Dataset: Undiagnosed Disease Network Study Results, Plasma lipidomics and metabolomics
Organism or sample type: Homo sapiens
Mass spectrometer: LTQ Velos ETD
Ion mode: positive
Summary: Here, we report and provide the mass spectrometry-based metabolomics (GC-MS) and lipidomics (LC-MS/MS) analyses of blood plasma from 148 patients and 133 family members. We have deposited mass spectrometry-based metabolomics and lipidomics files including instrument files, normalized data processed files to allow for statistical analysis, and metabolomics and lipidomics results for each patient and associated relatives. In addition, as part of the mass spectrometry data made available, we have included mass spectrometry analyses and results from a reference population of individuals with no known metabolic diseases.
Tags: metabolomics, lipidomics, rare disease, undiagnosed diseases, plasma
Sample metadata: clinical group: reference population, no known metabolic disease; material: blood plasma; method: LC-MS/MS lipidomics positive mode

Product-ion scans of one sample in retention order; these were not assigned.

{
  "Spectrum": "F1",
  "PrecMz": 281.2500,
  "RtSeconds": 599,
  "peaks": [[123.0821, 6], [125.0854, 4], [137.1181, 5], [153.1051, 4], [155.1205, 8], [165.1296, 5], [179.1536, 6], [193.0768, 10], [197.1487, 5], [207.1423, 5], [221.1352, 11], [223.1568, 4], [235.2139, 14], [245.2244, 33], [263.1924, 100]]
}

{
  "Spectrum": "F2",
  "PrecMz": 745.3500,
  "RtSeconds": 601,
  "peaks": [[96.0601, 4], [123.0427, 8], [133.0872, 8], [164.9310, 4], [184.0739, 18], [387.1492, 5], [448.1934, 4], [631.2370, 43], [687.2992, 100], [745.3443, 33]]
}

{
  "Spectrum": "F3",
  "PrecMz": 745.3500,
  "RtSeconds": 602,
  "peaks": [[685.4127, 6], [687.3512, 100], [727.6297, 23], [728.6810, 10]]
}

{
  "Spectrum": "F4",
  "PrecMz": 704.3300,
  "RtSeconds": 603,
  "peaks": [[687.3178, 100], [695.3486, 39], [696.1254, 10]]
}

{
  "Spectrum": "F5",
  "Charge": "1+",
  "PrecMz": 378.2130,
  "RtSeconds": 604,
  "peaks": [[97.1289, 45], [99.1159, 57], [101.0641, 29], [111.1198, 31], [113.1161, 35], [115.1502, 40], [123.0253, 29], [137.1578, 13], [139.1637, 19], [141.0263, 31], [155.1142, 15], [157.0771, 51], [195.1839, 20], [248.1453, 30], [311.1696, 14], [315.1810, 14], [318.2126, 22], [334.1946, 13], [342.9664, 38], [359.4177, 18], [360.2809, 100], [361.1705, 89]]
}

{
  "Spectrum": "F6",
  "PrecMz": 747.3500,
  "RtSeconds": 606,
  "peaks": [[184.0725, 4], [385.2977, 6], [445.3980, 5], [501.4832, 6], [529.5396, 7], [547.4938, 7], [557.4297, 6], [575.3280, 4], [601.6535, 4], [617.3571, 21], [658.5040, 5], [673.5392, 8], [685.6735, 5], [687.4530, 19], [688.4177, 27], [689.4813, 100], [703.4898, 5], [717.5754, 5], [728.7753, 11], [729.5798, 59], [730.6687, 16], [738.5311, 16]]
}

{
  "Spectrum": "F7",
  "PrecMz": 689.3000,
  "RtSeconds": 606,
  "peaks": [[333.0840, 5], [387.1500, 6], [388.1531, 9], [389.1473, 29], [521.1107, 4], [576.1772, 12], [577.1727, 37], [632.2399, 31], [633.2357, 100], [689.2985, 50]]
}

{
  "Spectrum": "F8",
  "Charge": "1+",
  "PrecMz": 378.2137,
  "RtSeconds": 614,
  "peaks": [[95.0787, 8], [97.0668, 38], [99.0231, 53], [101.1399, 21], [111.1187, 17], [113.1219, 25], [114.9924, 38], [123.1636, 30], [141.0866, 21], [142.1165, 14], [155.0905, 9], [157.0830, 31], [171.1674, 12], [230.9995, 10], [248.2198, 40], [290.3341, 10], [315.2708, 13], [318.2466, 22], [332.3365, 10], [343.2893, 22], [360.2485, 94], [361.2168, 100]]
}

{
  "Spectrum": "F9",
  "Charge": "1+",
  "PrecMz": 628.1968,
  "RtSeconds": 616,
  "peaks": [[223.1324, 9], [267.1359, 6], [311.2497, 10], [325.2368, 6], [371.1082, 17], [383.2275, 7], [415.1708, 12], [444.9486, 7], [497.2210, 7], [498.2964, 7], [539.5149, 7], [551.2873, 8], [565.1876, 6], [567.4824, 7], [568.3988, 8], [569.3046, 7], [570.5358, 6], [592.7067, 12], [593.3408, 18], [609.5179, 14], [610.4891, 27], [611.4376, 100]]
}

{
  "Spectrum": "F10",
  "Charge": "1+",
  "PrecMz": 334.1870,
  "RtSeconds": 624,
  "peaks": [[97.1207, 33], [99.0545, 12], [101.0618, 20], [109.0714, 14], [111.0938, 6], [113.0400, 27], [115.0929, 19], [123.1487, 10], [131.0703, 6], [141.1475, 8], [149.0993, 13], [157.1432, 17], [167.1723, 10], [169.1125, 26], [171.0795, 24], [203.2291, 8], [204.1954, 8], [215.1322, 16], [274.1898, 11], [299.2032, 23], [316.2848, 54], [317.1605, 100]]
}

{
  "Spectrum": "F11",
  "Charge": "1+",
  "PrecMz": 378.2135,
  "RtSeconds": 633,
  "peaks": [[85.1134, 11], [95.0762, 13], [99.0324, 48], [101.0121, 18], [111.1211, 27], [113.0938, 27], [115.1012, 40], [131.1220, 11], [137.0792, 17], [141.0999, 34], [155.1693, 11], [157.1351, 35], [179.1913, 13], [190.8961, 11], [248.1106, 39], [315.1396, 11], [318.1017, 29], [319.1864, 10], [343.2997, 35], [359.2778, 22], [360.2337, 92], [361.1770, 100]]
}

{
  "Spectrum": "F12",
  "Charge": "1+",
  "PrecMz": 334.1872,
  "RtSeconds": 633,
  "peaks": [[97.1257, 18], [99.0901, 12], [101.0939, 16], [113.0396, 14], [115.1251, 10], [123.1248, 7], [125.1092, 4], [127.1165, 5], [135.0460, 5], [149.0761, 9], [157.1124, 13], [167.1382, 8], [169.1169, 13], [171.1823, 12], [204.2123, 6], [215.2070, 10], [274.0719, 7], [278.2456, 5], [299.0607, 28], [316.2085, 40], [317.1525, 100], [317.7914, 5]]
}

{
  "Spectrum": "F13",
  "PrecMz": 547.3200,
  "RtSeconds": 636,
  "peaks": [[265.2691, 7], [266.2631, 5], [321.2188, 9], [322.3426, 12], [417.2793, 14], [423.3738, 6], [428.4481, 6], [431.2974, 5], [433.2296, 9], [447.4173, 5], [459.4609, 6], [471.3822, 7], [487.4250, 14], [489.3009, 11], [502.6984, 5], [503.4828, 6], [511.4801, 10], [512.3915, 9], [515.4719, 5], [528.6224, 70], [529.5116, 100], [530.4575, 40]]
}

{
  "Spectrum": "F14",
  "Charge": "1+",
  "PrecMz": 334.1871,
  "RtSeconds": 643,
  "peaks": [[97.0390, 18], [99.0844, 9], [101.0410, 18], [109.1444, 8], [111.0304, 11], [113.1320, 17], [115.1089, 18], [123.1269, 14], [141.0130, 8], [149.1509, 8], [157.1616, 13], [163.1307, 6], [167.1215, 11], [169.1482, 10], [171.1324, 12], [215.1924, 12], [243.2344, 6], [264.1971, 7], [274.1990, 10], [299.1393, 25], [316.1864, 34], [317.1859, 100]]
}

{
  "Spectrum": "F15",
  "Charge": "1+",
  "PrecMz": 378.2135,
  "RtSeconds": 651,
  "peaks": [[95.1268, 16], [97.0608, 36], [99.0383, 56], [109.0676, 11], [111.1499, 26], [113.1182, 33], [115.0710, 54], [123.1070, 34], [137.1324, 12], [141.1549, 27], [157.0526, 35], [158.8390, 12], [168.9418, 12], [248.1801, 38], [290.3447, 11], [315.3150, 11], [318.1352, 33], [333.2704, 11], [343.2102, 36], [359.3036, 17], [360.2417, 93], [361.2182, 100]]
}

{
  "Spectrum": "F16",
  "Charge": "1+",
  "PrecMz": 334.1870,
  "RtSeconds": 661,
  "peaks": [[97.1116, 23], [113.0432, 17], [115.0657, 21], [123.1262, 8], [131.1470, 8], [137.1759, 5], [149.0631, 13], [155.1933, 8], [157.1757, 9], [164.1521, 5], [167.1330, 10], [169.1138, 16], [171.1575, 18], [203.1923, 6], [204.2257, 6], [215.1995, 13], [257.1732, 6], [274.2572, 5], [288.2762, 5], [299.2939, 15], [316.2835, 29], [317.2031, 100]]
}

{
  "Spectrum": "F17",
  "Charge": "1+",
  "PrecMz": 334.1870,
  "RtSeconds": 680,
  "peaks": [[97.0548, 25], [99.0940, 14], [101.1235, 16], [111.0738, 10], [113.1275, 16], [115.1387, 14], [123.1667, 7], [131.0881, 8], [139.1441, 6], [149.1507, 11], [157.0290, 15], [167.0992, 13], [169.0976, 20], [171.1321, 20], [204.1164, 9], [215.0968, 24], [271.2953, 6], [274.1869, 6], [298.0625, 7], [299.1519, 15], [316.1543, 49], [317.1669, 100]]
}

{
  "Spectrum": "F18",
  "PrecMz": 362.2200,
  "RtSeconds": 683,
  "peaks": [[99.0107, 23], [101.0955, 15], [111.1380, 6], [113.0874, 11], [115.1574, 6], [123.1415, 9], [127.1718, 5], [141.0948, 6], [157.0344, 15], [181.0807, 5], [215.1292, 4], [231.2520, 4], [232.1421, 6], [243.2483, 5], [285.2673, 5], [295.3163, 7], [302.1210, 11], [317.2162, 8], [326.3865, 6], [327.2151, 16], [344.4225, 50], [345.2158, 100]]
}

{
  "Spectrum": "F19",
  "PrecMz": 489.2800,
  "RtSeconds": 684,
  "peaks": [[255.2017, 7], [283.1548, 6], [317.1288, 61], [327.1397, 8], [329.1612, 6], [335.0827, 14], [359.3000, 11], [375.2776, 7], [377.0872, 82], [401.2360, 19], [415.2008, 8], [429.2087, 21], [431.3054, 9], [439.3682, 8], [443.4312, 6], [445.3617, 11], [453.4246, 12], [454.2672, 8], [457.4007, 9], [471.4442, 100], [472.3864, 38], [480.8577, 28]]
}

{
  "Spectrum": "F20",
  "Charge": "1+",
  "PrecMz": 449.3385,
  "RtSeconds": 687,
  "peaks": [[249.1491, 4], [263.0942, 5], [277.2445, 5], [279.1664, 5], [291.1290, 4], [305.2222, 5], [319.2656, 11], [331.1395, 4], [335.2174, 17], [349.3330, 7], [361.3569, 11], [387.3339, 4], [389.1852, 20], [391.2374, 9], [403.4021, 9], [405.2598, 7], [407.3303, 4], [413.2678, 11], [414.2966, 4], [431.2917, 73], [432.2547, 17], [449.3344, 100]]
}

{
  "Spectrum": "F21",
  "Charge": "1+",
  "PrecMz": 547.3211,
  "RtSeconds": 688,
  "peaks": [[417.2310, 11], [447.3886, 5], [459.2598, 7], [487.2953, 13], [489.4482, 11], [501.4289, 18], [502.4099, 22], [503.4419, 8], [511.5605, 9], [512.3981, 7], [515.3727, 4], [528.5047, 27], [529.4890, 100], [530.3378, 21]]
}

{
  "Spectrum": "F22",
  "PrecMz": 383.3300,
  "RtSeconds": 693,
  "peaks": [[123.0381, 3], [137.0245, 2], [157.1443, 1], [163.1298, 2], [179.1660, 1], [195.1610, 1], [209.0540, 1], [223.0500, 1], [247.1855, 1], [251.1195, 2], [253.1155, 5], [267.1866, 1], [295.1254, 4], [309.1420, 2], [323.1963, 9], [324.1466, 2], [325.1814, 1], [337.2584, 2], [341.1737, 1], [347.2001, 2], [365.2545, 16], [383.3257, 100]]
}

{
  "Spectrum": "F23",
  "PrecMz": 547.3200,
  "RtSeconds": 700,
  "peaks": [[303.1543, 4], [417.2978, 8], [459.1043, 8], [487.2765, 14], [489.2817, 10], [503.3870, 6], [511.4909, 8], [512.3025, 5], [515.4803, 4], [528.7250, 32], [529.5037, 100], [530.3292, 23]]
}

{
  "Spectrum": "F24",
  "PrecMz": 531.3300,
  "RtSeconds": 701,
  "peaks": [[140.1812, 14], [255.1584, 9], [279.1662, 14], [283.2145, 14], [325.2648, 9], [327.1907, 9], [343.1886, 9], [355.2871, 10], [401.3222, 24], [413.3282, 10], [414.2867, 20], [415.2538, 11], [443.2640, 21], [455.4029, 10], [471.3099, 36], [473.4612, 22], [487.4351, 9], [495.4207, 28], [496.3478, 16], [512.7205, 17], [513.4932, 100], [514.3737, 41]]
}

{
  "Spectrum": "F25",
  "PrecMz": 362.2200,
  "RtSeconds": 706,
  "peaks": [[97.0847, 12], [99.0290, 16], [101.0543, 10], [111.0775, 7], [113.1109, 12], [115.0925, 6], [123.0594, 9], [132.1196, 7], [133.0656, 5], [141.0251, 5], [157.0199, 11], [181.1281, 6], [231.2060, 5], [232.2518, 5], [285.2080, 4], [302.2053, 8], [304.1070, 4], [326.3690, 4], [327.2254, 13], [344.3728, 28], [345.1631, 100]]
}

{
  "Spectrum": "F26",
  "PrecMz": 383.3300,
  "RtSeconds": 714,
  "peaks": [[123.0721, 2], [137.0520, 1], [157.1279, 1], [163.1624, 1], [179.1014, 1], [193.0801, 1], [209.0646, 1], [211.1569, 1], [239.2188, 1], [247.2463, 1], [251.1879, 1], [253.0938, 3], [269.1214, 1], [281.2660, 1], [295.1367, 3], [309.2390, 1], [323.2419, 4], [325.1204, 1], [337.3269, 2], [347.2867, 2], [365.2443, 16], [383.3276, 100]]
}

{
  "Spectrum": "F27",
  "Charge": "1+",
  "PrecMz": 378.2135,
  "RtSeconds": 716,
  "peaks": [[95.1190, 8], [97.1176, 33], [99.0643, 52], [101.0422, 21], [109.1500, 9], [111.1486, 14], [115.1069, 27], [123.1405, 13], [137.1174, 8], [141.1647, 17], [153.0516, 8], [155.1647, 8], [157.0555, 39], [248.1537, 24], [290.2376, 10], [315.2590, 7], [318.2781, 20], [327.2150, 7], [343.2513, 25], [350.2816, 7], [360.3307, 100], [361.2237, 79]]
}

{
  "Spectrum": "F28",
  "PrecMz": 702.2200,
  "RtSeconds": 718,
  "peaks": [[116.1009, 27], [127.8495, 28], [133.0863, 100], [138.0869, 32], [195.1014, 34], [204.9464, 26], [259.7721, 29], [506.9897, 30], [677.7700, 32]]
}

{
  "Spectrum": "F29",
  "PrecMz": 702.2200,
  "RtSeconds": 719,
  "peaks": [[223.0239, 21], [281.0555, 9], [297.0151, 15], [315.0029, 14], [355.0231, 29], [371.0510, 49], [429.0925, 32], [445.0758, 98], [462.9933, 9], [503.3318, 15], [519.0488, 14], [613.3121, 9], [614.3469, 8], [641.5076, 10], [642.3936, 9], [651.2760, 9], [665.5624, 9], [666.7393, 34], [667.3589, 81], [683.5441, 14], [684.6144, 52], [685.5280, 100]]
}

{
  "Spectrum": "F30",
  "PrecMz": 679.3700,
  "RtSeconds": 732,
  "peaks": [[307.1628, 18], [335.1379, 14], [363.2171, 13], [407.2304, 15], [435.3742, 12], [437.2294, 13], [451.2411, 14], [465.3952, 18], [477.2261, 29], [491.3606, 14], [519.4020, 19], [549.3477, 49], [575.3691, 19], [591.3417, 15], [615.5538, 13], [619.5883, 49], [623.5732, 25], [642.9886, 13], [647.4702, 17], [661.5585, 100], [662.4701, 89], [670.9774, 21]]
}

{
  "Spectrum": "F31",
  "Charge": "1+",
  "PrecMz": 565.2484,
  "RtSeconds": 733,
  "peaks": [[104.1072, 100], [184.0741, 23], [223.0527, 4], [271.2068, 4], [279.1158, 4], [509.1874, 9], [565.2491, 14]]
}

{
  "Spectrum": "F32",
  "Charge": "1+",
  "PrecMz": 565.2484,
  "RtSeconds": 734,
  "peaks": [[215.1658, 4], [241.2205, 4], [271.2171, 10], [279.2018, 5], [335.1844, 19], [453.1642, 7], [509.2309, 100], [547.4066, 9]]
}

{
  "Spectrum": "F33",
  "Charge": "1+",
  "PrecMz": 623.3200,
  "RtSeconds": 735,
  "peaks": [[147.1174, 7], [148.1207, 4], [189.1647, 3], [239.0472, 2], [244.9985, 6], [295.1108, 3], [296.1136, 3], [321.0302, 3], [377.0923, 6], [378.0968, 6], [433.1554, 35], [434.1587, 55], [435.1614, 11], [623.3186, 100]]
}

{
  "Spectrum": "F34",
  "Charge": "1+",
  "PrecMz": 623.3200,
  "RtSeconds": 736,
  "peaks": [[241.2075, 3], [242.1996, 5], [243.2009, 3], [271.2293, 5], [272.2355, 8], [273.2393, 3], [280.1746, 3], [335.1754, 5], [336.2076, 7], [337.2093, 4], [433.2256, 10], [434.2008, 13], [435.1819, 4], [454.1388, 2], [509.1825, 4], [510.2180, 16], [511.2097, 16], [565.4070, 5], [566.3101, 35], [567.2804, 56], [605.5314, 2], [623.3187, 100]]
}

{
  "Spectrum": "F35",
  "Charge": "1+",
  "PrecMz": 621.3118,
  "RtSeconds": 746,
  "peaks": [[97.0647, 4], [123.0420, 4], [159.0807, 8], [184.0741, 97], [193.0414, 6], [213.1642, 9], [215.1437, 24], [223.0528, 26], [243.1745, 7], [271.2066, 42], [279.1155, 39], [335.1785, 29], [343.2232, 10], [397.0608, 5], [433.1546, 25], [453.1244, 31], [509.1876, 74], [565.2533, 9], [621.3124, 100]]
}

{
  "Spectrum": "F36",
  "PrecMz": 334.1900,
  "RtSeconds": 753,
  "peaks": [[97.0589, 22], [99.0793, 17], [101.0704, 20], [109.1404, 12], [111.1513, 12], [113.0009, 21], [115.0917, 29], [123.1270, 17], [131.1549, 10], [149.0840, 11], [152.1868, 8], [157.0856, 20], [167.1504, 12], [169.1436, 24], [171.0830, 20], [203.1924, 8], [215.2278, 23], [229.1118, 8], [271.1357, 10], [299.1595, 16], [316.2704, 53], [317.2277, 100]]
}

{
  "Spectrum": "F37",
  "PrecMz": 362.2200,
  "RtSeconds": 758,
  "peaks": [[95.1074, 8], [101.0436, 13], [109.0975, 5], [111.0985, 8], [113.0890, 16], [123.0799, 9], [141.1424, 8], [157.1184, 13], [181.1889, 6], [215.0881, 5], [231.2414, 6], [260.1519, 6], [302.2209, 10], [304.2946, 5], [305.3134, 8], [306.2024, 10], [317.2719, 7], [326.3239, 6], [327.2498, 11], [343.3819, 8], [344.3311, 45], [345.1907, 100]]
}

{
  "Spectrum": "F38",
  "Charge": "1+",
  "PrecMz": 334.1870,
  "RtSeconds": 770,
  "peaks": [[97.0451, 34], [101.0956, 18], [109.0240, 13], [113.0552, 26], [115.1326, 15], [123.1016, 11], [125.1257, 7], [141.1192, 11], [149.0620, 12], [157.1080, 19], [167.1416, 17], [169.0873, 22], [171.0701, 22], [187.1030, 9], [215.0385, 35], [271.2116, 9], [274.1682, 11], [289.2307, 7], [298.2890, 9], [299.1333, 13], [316.1866, 71], [317.1589, 100]]
}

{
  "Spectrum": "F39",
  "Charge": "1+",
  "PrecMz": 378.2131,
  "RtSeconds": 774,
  "peaks": [[97.0922, 45], [99.0681, 76], [101.0373, 22], [113.0392, 50], [115.1200, 51], [123.1229, 38], [131.1320, 16], [137.0877, 19], [141.1624, 35], [142.1627, 18], [157.0881, 81], [159.1315, 15], [195.2472, 13], [205.1873, 13], [247.0852, 14], [248.1803, 34], [289.3078, 15], [290.2170, 14], [318.2103, 38], [343.3180, 18], [360.3062, 82], [361.2945, 100]]
}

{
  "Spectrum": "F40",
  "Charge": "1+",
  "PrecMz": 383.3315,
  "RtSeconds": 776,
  "peaks": [[123.1160, 1], [137.0664, 1], [157.1379, 1], [163.0873, 1], [193.1772, 1], [197.2079, 1], [209.0538, 1], [239.1742, 1], [247.1917, 1], [251.1339, 1], [253.1363, 3], [267.1018, 1], [271.1858, 1], [283.0517, 1], [295.1327, 2], [309.2144, 1], [323.2286, 3], [325.2776, 1], [337.2360, 2], [347.2380, 2], [365.2609, 14], [383.3292, 100]]
}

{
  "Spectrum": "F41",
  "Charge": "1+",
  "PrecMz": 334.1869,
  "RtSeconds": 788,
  "peaks": [[96.9989, 18], [99.0747, 16], [101.1016, 27], [109.1253, 16], [113.1246, 22], [115.0226, 20], [123.1288, 8], [125.1057, 8], [130.9445, 11], [149.1581, 13], [157.0833, 19], [167.1129, 15], [169.1505, 23], [171.1561, 27], [203.0204, 10], [215.0883, 19], [257.2278, 12], [267.1877, 10], [274.0936, 13], [299.1857, 12], [316.2384, 62], [317.1567, 100]]
}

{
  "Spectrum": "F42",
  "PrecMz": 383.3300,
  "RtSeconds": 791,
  "peaks": [[123.0232, 1], [137.1390, 2], [157.1450, 1], [181.0736, 1], [197.1740, 1], [209.1439, 1], [237.0797, 1], [239.2667, 1], [247.2866, 1], [251.1502, 1], [253.1206, 4], [267.2427, 1], [271.1942, 1], [283.2542, 1], [295.2044, 3], [309.1728, 1], [323.1567, 3], [325.1149, 1], [337.3363, 2], [347.3148, 2], [365.2584, 14], [383.3302, 100]]
}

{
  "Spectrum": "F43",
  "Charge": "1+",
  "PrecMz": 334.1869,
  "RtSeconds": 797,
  "peaks": [[99.0285, 31], [101.0527, 25], [111.0755, 11], [115.1167, 17], [123.1277, 14], [125.0029, 6], [131.1652, 6], [141.1477, 6], [149.1005, 16], [157.1336, 24], [167.1774, 12], [169.1336, 24], [171.1962, 19], [204.1915, 5], [215.1969, 24], [246.2474, 5], [257.1623, 8], [274.3255, 13], [298.1110, 6], [299.2398, 21], [316.2624, 62], [317.1823, 100]]
}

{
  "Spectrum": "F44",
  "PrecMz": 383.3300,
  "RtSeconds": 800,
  "peaks": [[123.0589, 1], [137.1246, 1], [157.1298, 2], [163.1349, 1], [183.1543, 1], [197.1862, 1], [208.9636, 1], [225.1399, 1], [239.2118, 1], [247.2164, 1], [251.1181, 1], [253.1007, 3], [271.2314, 1], [295.1595, 3], [309.1905, 1], [323.1555, 3], [325.1707, 1], [337.2741, 2], [347.1974, 2], [365.2410, 16], [366.1029, 1], [383.3327, 100]]
}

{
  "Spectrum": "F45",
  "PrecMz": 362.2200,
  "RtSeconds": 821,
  "peaks": [[97.0670, 15], [99.0963, 18], [101.0680, 12], [113.0508, 16], [115.0527, 9], [123.1583, 7], [141.0819, 6], [157.1450, 13], [169.0882, 6], [181.0215, 5], [215.1584, 6], [232.2030, 6], [243.2888, 6], [285.2581, 5], [287.1777, 5], [299.1623, 5], [303.2372, 5], [317.2982, 5], [327.2422, 12], [343.4156, 7], [344.3394, 28], [345.1789, 100]]
}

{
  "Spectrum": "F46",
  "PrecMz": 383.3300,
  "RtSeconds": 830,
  "peaks": [[109.0920, 1], [123.0842, 2], [137.0665, 1], [157.1123, 1], [163.1547, 2], [193.1066, 1], [195.1663, 1], [197.1099, 1], [237.1046, 1], [239.0988, 1], [247.2601, 1], [251.2115, 1], [253.1538, 3], [267.1549, 1], [295.1936, 3], [309.1580, 1], [323.1227, 4], [325.0485, 2], [337.2503, 2], [347.2525, 2], [365.2783, 16], [383.3295, 100]]
}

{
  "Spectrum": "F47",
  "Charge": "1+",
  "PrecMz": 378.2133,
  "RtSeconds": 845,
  "peaks": [[99.0457, 58], [111.0876, 18], [113.1355, 36], [114.1134, 15], [115.1164, 58], [123.1333, 30], [138.9819, 15], [141.1279, 28], [142.1483, 15], [157.1262, 61], [171.0987, 12], [231.2256, 20], [248.1903, 29], [301.3435, 12], [311.2725, 14], [318.2330, 25], [327.2126, 14], [332.3482, 11], [334.3221, 11], [343.0334, 41], [360.3141, 100], [361.2652, 90]]
}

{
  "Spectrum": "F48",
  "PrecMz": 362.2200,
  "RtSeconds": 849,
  "peaks": [[97.1118, 16], [99.0056, 14], [101.1025, 13], [113.0938, 11], [123.1495, 10], [133.1404, 6], [141.0787, 5], [157.0967, 11], [181.1241, 6], [215.1763, 4], [260.1938, 6], [285.1447, 5], [287.2551, 5], [302.2224, 15], [327.1653, 20], [344.2978, 27], [345.1485, 100]]
}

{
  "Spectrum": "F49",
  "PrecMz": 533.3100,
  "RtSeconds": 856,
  "peaks": [[123.0576, 6], [255.1319, 7], [327.2553, 7], [329.2883, 7], [343.1085, 11], [345.2421, 7], [375.2661, 6], [403.2773, 20], [419.0186, 6], [445.3614, 17], [459.3184, 11], [473.2309, 29], [475.3119, 21], [477.2301, 10], [487.3733, 7], [489.3354, 15], [497.4595, 14], [498.3650, 11], [501.3067, 11], [515.3369, 100], [516.3060, 42], [524.8948, 38]]
}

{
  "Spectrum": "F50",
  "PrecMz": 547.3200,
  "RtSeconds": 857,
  "peaks": [[262.2808, 21], [303.2235, 6], [305.0999, 7], [343.2331, 7], [403.1953, 7], [417.2517, 22], [435.2984, 7], [443.3309, 6], [447.3951, 6], [459.2658, 18], [485.4113, 7], [486.7215, 7], [487.3470, 18], [489.1910, 14], [501.4245, 7], [503.2133, 14], [511.2537, 14], [512.3480, 11], [515.2529, 8], [528.6002, 52], [529.4181, 100], [530.3525, 60]]
}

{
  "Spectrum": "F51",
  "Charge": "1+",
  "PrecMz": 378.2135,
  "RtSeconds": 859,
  "peaks": [[96.0770, 20], [97.0283, 7], [99.0379, 12], [101.1286, 6], [113.1254, 11], [114.0894, 100], [115.1034, 12], [123.1213, 6], [141.1500, 6], [157.1071, 11], [248.1498, 5], [318.2150, 8], [336.2538, 5], [343.1092, 6], [360.1092, 29], [361.2408, 23], [378.2157, 36]]
}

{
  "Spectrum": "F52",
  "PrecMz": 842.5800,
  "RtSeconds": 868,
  "peaks": [[219.2621, 40], [438.3771, 35], [560.4263, 47], [593.4605, 37], [597.3130, 39], [598.4289, 67], [612.3890, 41], [658.1931, 40], [659.2974, 36], [722.5211, 63], [743.4309, 46], [757.5469, 100], [768.6003, 51], [782.5540, 63], [783.9185, 63], [798.4698, 62], [806.3632, 63], [810.8523, 57], [812.5442, 37], [824.5557, 55], [825.7151, 65], [834.1876, 81]]
}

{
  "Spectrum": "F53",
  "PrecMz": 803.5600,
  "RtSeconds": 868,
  "peaks": [[184.0740, 59], [185.0776, 5], [219.1753, 100], [220.1786, 73], [221.1819, 16]]
}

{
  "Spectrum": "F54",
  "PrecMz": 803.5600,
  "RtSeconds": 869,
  "peaks": [[203.1225, 5], [204.2402, 4], [219.1567, 100], [220.1734, 76], [221.1608, 19], [729.8730, 6], [730.5895, 9], [784.7008, 5], [785.7039, 24], [786.5947, 59]]
}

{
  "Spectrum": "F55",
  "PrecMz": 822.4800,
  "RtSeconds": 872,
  "peaks": [[184.0839, 6], [386.0804, 7], [604.2758, 100], [692.5107, 6], [737.0275, 4], [762.5081, 18], [763.6082, 18], [766.4807, 7], [804.4741, 33], [805.5979, 9]]
}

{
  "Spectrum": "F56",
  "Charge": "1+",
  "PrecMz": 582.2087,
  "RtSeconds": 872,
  "peaks": [[237.0708, 29], [311.1247, 5], [371.0633, 8], [533.1013, 100], [564.4510, 5], [565.3566, 5]]
}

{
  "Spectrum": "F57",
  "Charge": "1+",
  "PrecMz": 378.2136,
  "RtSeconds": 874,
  "peaks": [[85.0835, 8], [95.1187, 14], [99.0537, 34], [101.1061, 18], [109.1488, 14], [111.0770, 21], [113.0709, 28], [114.0863, 11], [115.0742, 33], [125.1478, 11], [155.1325, 15], [157.0391, 47], [195.1417, 11], [231.1960, 10], [248.1656, 19], [318.1379, 22], [333.4149, 10], [343.2730, 19], [359.3113, 12], [360.2953, 83], [361.2840, 65], [378.2171, 100]]
}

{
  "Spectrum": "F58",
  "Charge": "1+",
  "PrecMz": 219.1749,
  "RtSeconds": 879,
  "peaks": [[99.1173, 4], [111.1422, 13], [113.1331, 4], [123.0957, 10], [125.1479, 9], [135.0574, 10], [149.1258, 12], [158.1778, 11], [159.1370, 90], [161.1801, 22], [173.2167, 19], [175.1768, 32], [177.1340, 69], [177.9537, 17], [191.2399, 39], [201.1243, 100], [202.1751, 13], [204.1171, 4]]
}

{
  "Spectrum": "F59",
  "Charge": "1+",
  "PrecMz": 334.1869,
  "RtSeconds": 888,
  "peaks": [[97.0560, 33], [99.0588, 20], [101.1150, 36], [109.1263, 14], [111.1199, 11], [113.0791, 24], [115.1292, 22], [131.1253, 16], [141.0778, 12], [149.0850, 19], [157.1294, 25], [167.0933, 13], [169.1098, 42], [171.0907, 26], [187.1461, 10], [215.1768, 29], [257.0909, 10], [274.2756, 11], [299.2896, 31], [315.3275, 13], [316.2324, 60], [317.1625, 100]]
}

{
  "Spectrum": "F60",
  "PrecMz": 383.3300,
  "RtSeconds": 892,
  "peaks": [[123.0651, 1], [137.0824, 1], [157.0888, 1], [163.1626, 1], [211.2020, 1], [237.0978, 1], [239.1721, 1], [247.2672, 1], [251.1689, 1], [253.1566, 3], [267.1475, 1], [283.2064, 1], [295.2094, 3], [309.1544, 2], [323.1610, 3], [325.2363, 1], [337.2578, 1], [347.2848, 1], [355.2799, 1], [365.2708, 15], [366.2032, 1], [383.3336, 100]]
}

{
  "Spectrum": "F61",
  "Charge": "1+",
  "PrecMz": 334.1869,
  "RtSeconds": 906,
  "peaks": [[95.1040, 11], [97.0420, 30], [99.1152, 19], [101.1132, 25], [109.0627, 20], [111.0675, 13], [113.0783, 20], [115.0888, 20], [123.0695, 14], [149.1608, 20], [157.0734, 23], [167.0631, 15], [169.1180, 23], [171.1673, 22], [204.1577, 11], [215.1405, 26], [257.1903, 9], [274.1594, 14], [298.3679, 16], [299.2603, 19], [316.2051, 70], [317.1249, 100]]
}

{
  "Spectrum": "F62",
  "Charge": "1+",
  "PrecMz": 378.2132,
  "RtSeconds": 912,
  "peaks": [[85.0672, 11], [99.1223, 40], [109.1242, 9], [111.1486, 12], [113.0882, 24], [115.1170, 36], [123.1066, 17], [124.9871, 12], [137.0316, 10], [141.0556, 22], [142.0947, 16], [155.1829, 8], [157.1575, 35], [195.1725, 8], [203.1868, 8], [248.1777, 26], [318.1945, 19], [319.3335, 14], [343.2249, 19], [359.3567, 21], [360.2872, 80], [361.2029, 100]]
}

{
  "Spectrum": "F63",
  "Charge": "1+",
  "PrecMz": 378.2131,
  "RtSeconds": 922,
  "peaks": [[85.0668, 11], [97.0332, 27], [99.0910, 41], [101.0151, 32], [111.0477, 25], [113.0427, 35], [115.0787, 44], [123.1111, 21], [141.1316, 17], [142.1470, 11], [155.1997, 9], [157.0813, 48], [195.1357, 16], [248.2042, 28], [290.0999, 15], [318.2167, 28], [334.3121, 10], [336.2388, 12], [342.3799, 13], [343.2368, 23], [360.2533, 87], [361.1583, 100]]
}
